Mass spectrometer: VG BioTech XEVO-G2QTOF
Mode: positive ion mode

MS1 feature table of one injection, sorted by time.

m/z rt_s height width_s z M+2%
163.038 317 4.6e2 3 - -
207.064 317 7.6e2 3 - -
449.190 317 6.1e2 3 - -
467.165 318 7.8e2 3 - -
495.188 318 5.7e2 2 - -
636.325 318 7.9e2 1 - -
594.150 318 1.3e3 2 - -
1039.380 318 5.8e2 1 1 -
1139.394 318 1.1e3 1 1 -
611.181 318 8.6e2 1 - -
177.059 318 4.5e2 1 - -
1217.286 318 7.4e2 1 - -
646.249 318 5.9e2 1 - -
467.235 318 5.0e2 1 - -
1119.356 318 1.1e3 3 - -
484.204 318 9.8e2 4 - -
1218.317 318 9.0e2 1 1 30
573.141 318 8.7e2 3 1 -
1120.337 318 6.7e2 1 - -
371.214 318 4.6e2 1 - -
233.190 318 4.4e2 3 - -
530.210 318 4.4e2 3 - -
627.280 318 9.0e2 3 - -
597.203 318 5.1e2 1 - -
627.287 319 1.1e3 1 - -
693.233 319 4.3e2 1 - -
1120.358 319 7.3e2 1 1 -
449.197 319 6.6e2 3 - -
314.139 319 5.1e2 3 - -
693.246 319 5.1e2 2 - -
1218.290 319 5.2e2 1 - -
475.182 319 5.0e2 1 - -
491.172 319 4.5e2 3 - -
475.175 320 5.2e2 1 - -
1217.298 320 5.7e2 1 - -
673.219 320 1.0e3 1 - -
611.225 320 4.8e2 1 - -
534.266 320 7.2e2 1 - -
613.267 320 4.4e2 1 - -
594.151 320 7.2e2 1 - -
632.279 320 4.5e2 2 - -
173.129 320 4.4e2 1 - -
454.266 320 4.4e2 1 - -
692.232 320 5.8e2 1 - -
276.624 320 7.2e2 1 2 -
673.231 320 6.4e2 1 - -
632.269 320 6.3e2 2 - -
610.714 320 5.6e2 2 - -
209.152 320 6.1e2 4 - -
307.170 320 5.9e2 2 - -
269.225 321 1.0e3 3 - -
553.233 321 5.7e2 1 1 -
552.242 321 1.3e3 2 - -
287.237 321 1.0e3 3 - -
428.190 321 6.9e2 2 - -
673.209 321 1.1e3 1 1 -
247.172 321 8.3e2 1 - -
219.175 321 4.3e2 1 - -
301.216 321 9.5e2 4 - -
484.204 321 8.1e2 3 - -
1139.353 321 6.2e2 1 - -
1119.352 321 5.1e2 1 - -
247.170 321 1.0e3 3 - -
719.326 321 4.7e2 2 - -
431.223 321 4.3e2 2 - -
673.220 321 8.4e2 1 - -
738.346 321 1.0e3 2 - -
125.059 321 5.6e2 1 - -
201.164 321 5.2e2 2 - -
1138.393 321 6.0e2 1 1 -
454.271 322 5.6e2 2 1 -
465.186 322 1.1e3 1 - -
725.375 322 8.8e2 2 1 -
201.163 322 5.2e2 2 - -
673.210 322 5.5e2 1 - -
662.231 322 6.0e2 3 - -
441.301 322 6.0e2 3 - -
239.129 323 6.9e2 2 - -
650.189 323 8.7e2 1 - -
611.172 323 4.9e2 1 - -
497.240 323 4.5e2 1 - -
494.181 323 7.6e2 1 - -
269.228 323 5.2e2 1 - -
692.236 323 5.4e2 1 - -
593.141 323 4.4e2 1 - -
207.064 324 5.3e2 1 - -
646.254 324 5.0e2 2 - -
288.056 324 6.4e2 1 - -
650.198 324 4.5e2 1 - -
314.135 324 4.3e2 2 - -
673.213 325 7.0e2 3 - -
630.267 325 5.2e2 1 - -
692.225 325 9.3e2 2 - -
483.201 325 6.3e2 1 - -
527.185 325 6.2e2 1 - -
648.415 325 8.2e2 2 - -
566.219 325 1.1e3 2 - -
648.405 325 8.3e2 2 - -
654.197 325 5.2e2 1 - -
111.020 325 7.2e2 3 - -
592.170 325 4.7e2 1 - -
678.259 326 7.4e2 2 - -
449.107 326 4.7e2 1 - -
527.191 326 9.2e2 2 - -
158.961 326 5.8e2 6 - -
510.182 326 5.7e2 1 - -
641.195 327 1.1e3 2 - -
541.228 327 7.4e2 2 - -
487.192 327 6.7e2 1 - -
656.210 327 4.4e2 2 - -
566.218 327 7.2e2 1 - -
487.197 327 5.2e2 1 1 -
566.210 327 7.2e2 3 - -
495.215 327 7.0e2 3 1 23
466.263 327 1.3e3 2 1 -
514.231 328 1.0e3 3 - -
1165.379 328 6.9e2 2 - -
295.101 328 6.0e2 1 - -
499.230 328 4.4e2 2 - -
263.163 328 5.6e2 1 - -
1151.365 328 5.1e2 1 - -
512.235 328 7.1e2 3 - -
1165.360 328 5.8e2 1 - -
263.168 328 4.4e2 2 - -
494.296 328 7.3e2 3 1 -
546.191 328 7.9e2 1 - -
295.105 328 5.5e2 2 - -
137.132 328 8.2e2 3 - -
1152.373 328 5.4e2 1 - -
203.177 328 4.6e2 1 - -
691.223 329 4.4e2 1 - -
495.226 329 4.3e2 1 - -
638.188 329 8.2e2 1 - -
512.224 329 5.4e2 4 - -
594.175 329 6.3e2 2 - -
203.180 329 4.5e2 3 - -
509.276 329 6.2e2 1 - -
667.177 329 4.5e2 1 - -
675.236 329 7.0e2 0 - -
547.204 329 6.9e2 2 - -
287.236 329 4.3e2 1 - -
512.197 330 5.4e2 1 - -
514.222 330 5.3e2 1 - -
163.036 330 5.4e2 1 - -
495.205 330 4.6e2 1 - -
1251.314 330 1.2e3 4 - -
667.193 330 9.4e2 1 - -
207.070 330 4.3e2 1 - -
1053.374 330 9.4e2 4 - -
586.230 330 5.3e2 3 - -
133.101 330 4.4e2 2 - -
568.225 330 8.6e2 1 1 -
1071.385 330 5.6e2 3 - -
1171.368 331 7.1e2 3 1 -
481.185 331 4.3e2 1 - -
269.226 331 6.4e2 2 - -
249.186 331 1.1e3 3 - -
1054.383 331 7.3e2 2 - -
493.183 331 5.5e2 1 1 -
1170.380 331 5.2e2 1 - -
513.229 331 5.0e2 2 - -
215.181 331 4.6e2 1 - -
247.172 331 4.5e2 1 - -
249.181 331 7.8e2 1 - -
1154.351 331 5.5e2 3 - -
191.143 331 5.2e2 3 - -
163.039 331 4.9e2 5 - -
568.218 331 9.9e2 3 - -
667.190 331 9.6e2 3 1 -
1170.354 331 1.3e3 5 1 -
1072.388 331 5.2e2 1 - -
209.155 331 4.3e2 1 - -
499.197 332 9.8e2 4 - -
1252.324 332 4.5e2 2 1 -
547.202 332 5.9e2 1 - -
763.137 332 4.6e2 3 - -
314.136 332 4.4e2 4 - -
1251.333 332 5.0e2 1 - -
586.224 332 5.0e2 1 - -
1053.358 332 6.4e2 1 - -
1071.398 332 5.0e2 2 - -
1169.387 332 6.8e2 1 - -
481.192 332 4.3e2 1 - -
269.227 332 6.4e2 2 - -
481.185 333 5.3e2 1 1 -
1171.387 333 4.4e2 1 - -
259.205 333 7.5e2 2 - -
630.277 333 6.6e2 1 - -
526.273 334 8.6e2 4 - -
1053.386 334 4.4e2 1 - -
1250.294 334 8.4e2 1 1 23
207.066 334 5.2e2 2 - -
565.211 334 4.5e2 1 - -
609.151 334 7.1e2 1 - -
269.225 334 6.3e2 2 - -
1153.364 334 4.6e2 2 1 -
568.224 334 4.9e2 1 - -
383.331 334 4.4e2 1 - -
763.129 334 4.3e2 1 - -
499.200 335 7.9e2 1 - -
666.191 335 1.2e3 1 - -
526.266 335 5.9e2 1 - -
259.206 335 7.8e2 2 - -
510.174 335 8.7e2 1 - -
529.206 336 1.1e3 2 - -
524.258 336 6.3e2 2 - -
609.162 336 5.0e2 2 - -
524.267 336 6.1e2 2 - -
529.196 336 1.2e3 1 - -
675.240 336 1.1e3 0 - -
511.196 336 6.6e2 1 - -
491.173 336 6.2e2 2 - -
627.161 336 5.3e2 1 - -
465.191 337 6.4e2 1 - -
511.204 337 4.6e2 1 - -
602.282 337 4.4e2 1 - -
673.209 337 4.9e2 1 - -
511.198 338 6.1e2 2 - -
1347.441 338 4.6e2 1 - -
644.274 338 4.6e2 1 - -
656.220 338 1.2e3 2 - -
620.285 338 4.4e2 1 1 -
181.122 338 4.9e2 4 - -
158.001 338 4.5e2 2 - -
657.226 339 4.4e2 2 - -
207.141 339 4.3e2 1 - -
158.962 339 7.0e2 3 - -
656.200 339 6.5e2 1 - -
607.150 339 5.3e2 2 - -
1290.154 339 4.8e2 1 - -
181.120 339 4.7e2 1 - -
1290.506 340 4.4e2 1 - -
626.258 340 4.9e2 1 - -
1290.168 340 4.8e2 2 - -
1289.843 340 4.4e2 1 - -
643.267 340 1.3e3 4 - -
158.962 340 7.3e2 1 - -
111.021 341 8.2e2 1 - -
512.204 341 5.0e2 4 - -
528.206 341 4.5e2 1 - -
655.270 341 5.5e2 3 - -
704.242 341 4.4e2 0 - -
499.199 342 6.9e2 2 - -
525.272 342 6.9e2 5 - -
620.290 342 5.5e2 2 - -
529.189 342 4.7e2 0 - -
621.165 342 6.8e2 4 1 -
705.262 342 4.7e2 1 - -
525.262 342 4.5e2 1 - -
158.961 342 8.0e2 5 - -
625.157 342 5.5e2 3 - -
463.174 342 6.0e2 1 - -
619.312 342 5.2e2 1 - -
704.255 342 1.3e3 3 - -
300.653 342 6.0e2 3 2 -
618.313 343 1.3e3 3 - -
705.259 343 4.7e2 1 1 -
455.284 343 4.5e2 1 - -
463.182 343 4.6e2 3 - -
638.315 343 1.3e3 2 - -
279.648 343 6.7e2 2 - -
544.218 343 6.5e2 3 - -
539.194 343 5.4e2 3 - -
646.270 343 1.1e3 3 1 -
207.065 345 4.4e2 5 - -
503.210 345 1.2e3 3 - -
643.262 345 5.2e2 3 - -
547.197 345 5.1e2 3 - -
396.333 345 4.4e2 1 1 -
111.020 345 9.7e2 4 - -
646.280 345 6.5e2 1 - -
395.328 345 4.5e2 2 - -
676.243 346 1.2e3 3 - -
158.003 346 6.2e2 4 - -
503.208 346 7.9e2 1 - -
643.275 346 5.8e2 1 - -
672.208 346 5.5e2 1 - -
636.319 346 1.0e3 1 - -
677.252 346 5.5e2 1 - -
692.227 346 8.9e2 2 - -
431.218 346 4.5e2 1 - -
636.329 347 5.4e2 1 - -
110.020 347 4.7e2 1 - -
672.215 347 8.2e2 2 1 -
674.237 347 4.7e2 1 - -
547.199 347 5.4e2 2 - -
510.193 347 4.6e2 1 - -
691.247 348 5.3e2 1 - -
431.223 348 6.6e2 2 - -
531.204 348 4.4e2 1 - -
675.239 348 4.4e2 1 - -
639.189 348 5.4e2 3 - -
676.231 349 4.8e2 2 - -
527.191 349 4.6e2 0 - -
747.138 349 6.1e2 1 - -
675.230 349 6.4e2 1 - -
513.202 349 5.5e2 1 - -
459.164 349 7.9e2 1 - -
493.187 349 6.2e2 3 1 -
497.233 349 5.7e2 2 - -
1218.311 349 5.4e2 2 - -
639.203 349 4.7e2 1 - -
531.213 349 7.6e2 1 - -
1021.361 349 5.1e2 1 - -
1040.400 350 9.6e2 2 - -
513.208 350 7.4e2 1 - -
1122.352 350 5.2e2 1 - -
1219.309 350 5.7e2 1 - -
1021.412 350 8.3e2 1 - -
648.282 351 5.4e2 1 - -
459.167 351 1.2e3 2 - -
1022.391 351 1.3e3 3 1 9
630.268 351 6.0e2 1 - -
513.202 351 6.4e2 2 - -
1021.403 351 1.1e3 1 - -
652.196 351 5.0e2 1 - -
531.205 351 4.9e2 1 - -
630.276 351 4.7e2 1 1 -
498.242 351 5.9e2 2 - -
648.287 351 5.7e2 2 - -
1122.367 351 4.7e2 2 1 -
631.387 352 1.0e3 2 - -
1040.396 352 9.1e2 2 - -
915.474 352 5.5e2 1 1 36
1219.337 352 5.7e2 1 - -
915.446 352 5.6e2 2 - -
465.197 352 5.0e2 2 - -
632.392 352 4.9e2 0 - -
383.333 352 6.0e2 2 - -
651.193 352 1.0e3 5 - -
1039.420 352 7.9e2 1 - -
383.327 352 4.9e2 2 - -
1141.374 352 4.8e2 2 - -
1217.283 353 4.9e2 1 - -
531.216 353 6.3e2 3 - -
365.320 353 7.1e2 3 1 -
459.162 353 6.4e2 1 - -
591.159 353 5.5e2 4 - -
163.038 353 4.7e2 1 - -
690.213 353 6.6e2 1 - -
513.202 353 5.1e2 1 1 -
747.139 354 4.9e2 2 1 -
539.215 354 9.6e2 1 1 -
1039.384 354 6.5e2 1 - -
525.265 354 4.9e2 1 1 -
612.179 354 7.4e2 1 - -
591.151 354 4.3e2 2 - -
660.247 355 6.4e2 2 - -
459.162 355 5.9e2 1 1 -
543.271 355 4.6e2 1 - -
632.291 355 1.4e3 2 1 -
493.183 355 5.1e2 2 - -
164.038 355 4.5e2 3 - -
747.147 355 5.0e2 3 - -
1299.379 355 5.9e2 1 1 33
509.182 356 8.1e2 2 - -
527.194 356 1.4e3 3 - -
1298.392 356 5.6e2 3 - -
632.307 356 4.5e2 1 - -
632.286 356 8.2e2 1 - -
674.217 356 4.8e2 3 - -
673.229 356 7.6e2 1 - -
301.217 356 5.5e2 1 - -
674.226 356 6.8e2 1 1 -
301.213 356 5.1e2 2 - -
530.212 357 4.5e2 1 - -
564.212 357 5.6e2 1 - -
564.196 357 7.2e2 2 - -
271.060 358 6.4e2 2 - -
163.039 359 5.4e2 3 - -
691.232 359 8.4e2 1 - -
564.195 359 7.4e2 1 - -
564.199 359 5.9e2 2 - -
663.268 360 6.8e2 3 - -
491.174 361 9.5e2 1 - -
379.338 362 4.5e2 1 - -
544.218 362 1.4e3 3 - -
379.334 362 6.8e2 2 1 -
645.405 362 6.1e2 3 1 -
929.481 362 4.4e2 1 - -
483.205 363 7.9e2 1 - -
565.149 363 6.0e2 1 - -
158.003 363 5.7e2 5 - -
110.019 363 4.9e2 3 - -
625.196 365 7.3e2 1 - -
301.070 365 5.2e2 1 - -
301.074 365 4.5e2 1 - -
527.194 365 8.2e2 1 - -
628.259 366 1.4e3 2 - -
497.236 366 9.5e2 4 - -
640.230 366 6.7e2 1 - -
625.204 366 9.4e2 3 - -
158.003 367 5.3e2 1 - -
628.247 367 4.4e2 2 - -
609.165 368 4.9e2 1 - -
497.224 369 5.2e2 1 - -
622.215 369 6.3e2 1 - -
622.198 370 9.9e2 2 - -
624.189 370 8.4e2 1 - -
158.961 370 7.8e2 16 - -
